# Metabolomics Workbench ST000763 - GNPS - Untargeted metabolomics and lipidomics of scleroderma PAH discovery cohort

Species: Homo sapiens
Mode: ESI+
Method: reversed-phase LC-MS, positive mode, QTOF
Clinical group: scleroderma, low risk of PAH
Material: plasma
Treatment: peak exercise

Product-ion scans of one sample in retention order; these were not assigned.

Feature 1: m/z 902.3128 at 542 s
Peak m/z,relative abundance [%]
88.1129,38
184.0757,19
185.0776,8
599.5169,5
603.4419,9
604.5245,5
605.4908,11
605.5416,5
674.6210,9
674.6701,11
842.5945,10
842.6932,6
867.7283,10
902.3210,100

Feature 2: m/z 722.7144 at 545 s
Peak m/z,relative abundance [%]
59.0636,8
369.3522,10
452.2314,1
575.5040,1
581.5453,2
607.5633,6
646.6401,1
646.6595,1
671.5579,1
687.6102,1
687.6461,1
704.6902,6
705.4985,1
722.7094,100

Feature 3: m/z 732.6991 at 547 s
Peak m/z,relative abundance [%]
88.1130,12
184.0732,1
370.3537,1
646.6441,1
732.6959,100

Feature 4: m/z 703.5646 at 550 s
Peak m/z,relative abundance [%]
59.0643,1
184.0711,3
247.1328,2
317.2076,2
335.2154,2
574.4682,1
575.4269,1
585.4574,1
614.4587,2
615.4727,14
632.4756,2
685.5502,8
686.5583,2
703.5596,100

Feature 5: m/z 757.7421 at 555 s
Peak m/z,relative abundance [%]
83.0871,1
100.1128,23
337.2408,4
338.2444,3
697.5867,13
757.7430,100

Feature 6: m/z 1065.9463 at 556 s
Peak m/z,relative abundance [%]
149.0233,10
279.1608,7
360.3546,5
391.2842,100
640.6263,78
675.6638,28
1065.9330,43

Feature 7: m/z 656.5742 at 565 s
Peak m/z,relative abundance [%]
281.0137,6
309.0457,13
369.3521,100
411.3493,4
439.3801,22
495.4377,4
549.2959,4
591.3733,16
621.4277,9
639.4345,7
639.5725,9

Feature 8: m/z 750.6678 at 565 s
Peak m/z,relative abundance [%]
88.1127,16
451.3784,4
453.3896,3
477.3913,4
479.4084,3
493.4281,2
521.4514,1
549.4874,2
575.5046,3
603.5435,2
715.6018,1
732.7285,3
733.6261,2
750.6664,100

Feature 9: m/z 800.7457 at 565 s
Peak m/z,relative abundance [%]
264.2688,15
502.4963,17
782.7368,100
800.7440,51

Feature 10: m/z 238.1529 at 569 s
Peak m/z,relative abundance [%]
84.0833,18
88.1137,100
95.0260,6
109.0391,7
112.0522,14
137.0339,6
137.0813,6
154.0599,12
154.0958,16
155.1149,8
165.0942,6
196.1098,23
196.1490,14
238.1568,90

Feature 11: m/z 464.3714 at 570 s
Peak m/z,relative abundance [%]
74.0982,70
88.1133,12
381.2153,3
417.3252,3
447.1185,3
464.3751,100

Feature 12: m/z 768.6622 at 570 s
Peak m/z,relative abundance [%]
151.0736,4
163.1497,2
184.0745,3
191.1036,3
205.1238,3
217.1913,2
495.4524,2
580.4509,4
627.5364,3
652.4638,4
750.7344,7
751.6266,8
751.6520,7
768.6528,100
